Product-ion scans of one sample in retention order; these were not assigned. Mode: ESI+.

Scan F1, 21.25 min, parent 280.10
[179.0002, 100] [149.0234, 58] [160.9895, 48] [118.9429, 22] [136.9533, 14] [180.0027, 7] [150.0268, 6] [97.1017, 5] [177.0050, 4] [230.8684, 4]

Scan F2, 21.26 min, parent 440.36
[227.2005, 100] [228.2039, 22] [133.0861, 20] [316.2845, 9] [149.0234, 8] [360.3115, 6] [272.2581, 5] [113.0601, 4] [167.0854, 4] [177.1119, 4]

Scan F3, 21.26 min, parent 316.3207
[316.3208, 100] [106.0867, 37] [88.0763, 19] [57.0708, 9] [71.0863, 9] [70.0659, 5] [85.1019, 5] [298.3102, 5] [81.0705, 3] [121.0652, 2]

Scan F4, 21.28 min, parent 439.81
[227.2005, 100] [228.2038, 19] [133.0860, 17] [149.0233, 8] [316.2842, 6] [360.3107, 4] [113.0601, 4] [177.1122, 3] [167.0854, 3] [272.2586, 3]

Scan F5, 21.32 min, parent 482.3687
[227.2005, 100] [89.0603, 21] [228.2039, 16] [133.0861, 6] [85.1018, 4] [71.0863, 3] [57.0707, 3] [113.0602, 3] [87.0446, 2] [199.1693, 2]

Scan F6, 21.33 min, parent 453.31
[171.1379, 100] [199.1692, 31] [172.1413, 12] [227.2004, 11] [133.0860, 7] [149.0233, 7] [113.0601, 5] [127.1119, 4] [173.0598, 4] [105.0340, 4]

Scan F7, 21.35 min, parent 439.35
[227.2005, 100] [228.2039, 18] [133.0860, 15] [149.0233, 6] [316.2841, 4] [177.1119, 3] [360.3105, 3] [167.0856, 3] [437.1891, 2] [113.0601, 2]

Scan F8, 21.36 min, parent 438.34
[227.2005, 100] [228.2039, 17] [133.0861, 12] [149.0235, 5] [113.0601, 3] [177.1120, 3] [288.2532, 2] [316.2845, 2] [167.0855, 2] [360.3114, 2]

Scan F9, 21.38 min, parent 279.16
[179.0002, 100] [149.0234, 61] [160.9896, 51] [118.9429, 18] [136.9533, 16] [180.0025, 6] [150.0267, 6] [177.0051, 5] [90.9482, 3] [161.9919, 3]

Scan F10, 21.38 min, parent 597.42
[227.2006, 100] [580.4421, 46] [133.0861, 21] [404.3370, 18] [360.3106, 17] [173.0598, 16] [448.3633, 16] [228.2040, 16] [581.4456, 14] [492.3896, 12]

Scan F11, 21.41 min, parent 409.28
[149.0234, 100] [171.1380, 65] [89.0603, 17] [316.2845, 12] [150.0267, 12] [199.1693, 10] [272.2582, 10] [167.0340, 10] [360.3111, 8] [172.1413, 8]

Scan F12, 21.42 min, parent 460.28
[125.0000, 100] [169.0260, 44] [133.0860, 39] [359.0280, 36] [113.0601, 14] [105.0339, 12] [227.2006, 12] [98.9847, 10] [167.0556, 9] [213.0519, 8]

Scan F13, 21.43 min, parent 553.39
[227.2004, 100] [536.4155, 18] [228.2039, 17] [133.0860, 13] [173.0595, 9] [316.2844, 7] [360.3107, 7] [537.4200, 5] [448.3638, 5] [175.0754, 5]

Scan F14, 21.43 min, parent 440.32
[227.2005, 100] [228.2039, 21] [133.0860, 17] [149.0233, 6] [113.0599, 3] [177.1123, 3] [167.0856, 3] [229.2048, 2] [105.0339, 2] [171.1380, 2]

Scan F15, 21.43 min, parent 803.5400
[227.2005, 100] [413.2661, 15] [228.2039, 12] [173.0598, 9] [175.0755, 6] [414.2694, 5] [301.1422, 4] [784.5764, 3] [167.0703, 3] [169.1013, 3]

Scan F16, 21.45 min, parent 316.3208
[316.3208, 100] [106.0867, 41] [88.0763, 17] [57.0708, 10] [71.0863, 9] [85.1018, 5] [298.3099, 5] [70.0659, 4] [81.0705, 3] [95.0861, 3]

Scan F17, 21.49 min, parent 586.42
[199.1693, 100] [133.0861, 32] [173.0598, 24] [200.1727, 14] [185.1536, 13] [175.0756, 12] [171.1381, 10] [227.2005, 8] [177.1122, 7] [167.0707, 7]

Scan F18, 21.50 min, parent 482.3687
[227.2005, 100] [89.0603, 21] [228.2038, 17] [133.0861, 6] [85.1018, 4] [113.0600, 4] [71.0862, 4] [57.0707, 3] [87.0446, 2] [199.1692, 2]

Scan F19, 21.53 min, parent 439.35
[227.2005, 100] [228.2039, 18] [133.0861, 13] [149.0233, 5] [113.0600, 3] [437.1893, 3] [177.1122, 3] [167.0854, 2] [229.2054, 2] [173.0598, 2]

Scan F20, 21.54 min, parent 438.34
[227.2005, 100] [228.2039, 16] [133.0861, 10] [149.0234, 4] [113.0601, 3] [177.1122, 2] [167.0854, 2] [229.2056, 1] [199.1698, 1] [171.1380, 1]

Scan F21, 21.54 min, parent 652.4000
[169.0262, 100] [173.0599, 99] [175.0756, 53] [177.1123, 31] [167.0704, 29] [239.1277, 28] [169.1011, 28] [213.0526, 26] [285.1119, 26] [257.0785, 25]

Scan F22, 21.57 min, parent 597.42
[227.2005, 100] [580.4419, 62] [360.3104, 27] [448.3630, 25] [133.0861, 23] [404.3370, 20] [581.4451, 19] [492.3894, 17] [173.0597, 17] [316.2847, 15]

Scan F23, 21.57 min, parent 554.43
[227.2005, 100] [554.4263, 32] [536.4158, 20] [228.2040, 18] [133.0861, 16] [173.0596, 8] [316.2844, 8] [360.3104, 8] [537.4198, 7] [448.3638, 6]

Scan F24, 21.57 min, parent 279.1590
[179.0001, 100] [149.0233, 81] [118.9429, 50] [160.9895, 46] [136.9532, 40] [57.0707, 13] [150.0267, 7] [90.9483, 6] [180.0026, 6] [177.0050, 5]

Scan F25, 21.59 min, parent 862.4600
[219.1016, 100] [211.1483, 76] [255.1382, 45] [844.5998, 39] [283.1703, 27] [580.4427, 26] [237.1279, 25] [536.4161, 24] [239.1277, 23] [217.0859, 22]

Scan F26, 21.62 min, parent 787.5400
[227.2007, 100] [173.0599, 26] [228.2039, 16] [175.0756, 14] [167.0703, 9] [762.4285, 9] [181.0863, 8] [169.1012, 8] [239.1279, 7] [177.1123, 7]

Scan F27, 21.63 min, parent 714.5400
[173.0600, 100] [714.5370, 85] [227.2007, 64] [696.5262, 60] [175.0757, 54] [149.0236, 41] [520.4219, 30] [167.0704, 29] [169.1012, 29] [476.3957, 28]

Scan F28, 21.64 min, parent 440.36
[227.2005, 100] [228.2039, 20] [133.0860, 16] [149.0235, 6] [167.0856, 5] [113.0601, 3] [177.1123, 3] [229.2053, 2] [359.2010, 2] [171.1378, 1]

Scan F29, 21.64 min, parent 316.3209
[316.3209, 100] [106.0867, 39] [88.0763, 17] [57.0707, 11] [71.0863, 9] [85.1018, 5] [298.3104, 5] [70.0659, 5] [109.1017, 3] [95.0862, 3]

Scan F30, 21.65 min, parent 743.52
[227.2007, 100] [173.0600, 43] [175.0757, 21] [228.2041, 15] [167.0705, 14] [169.1012, 13] [177.1124, 11] [239.1283, 11] [285.1115, 10] [179.1069, 9]

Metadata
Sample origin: Theonella swinhoei
MS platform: Q Exactive
Preparation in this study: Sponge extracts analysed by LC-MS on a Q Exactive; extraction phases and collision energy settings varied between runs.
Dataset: Theonella swinhoei (white chemotype)
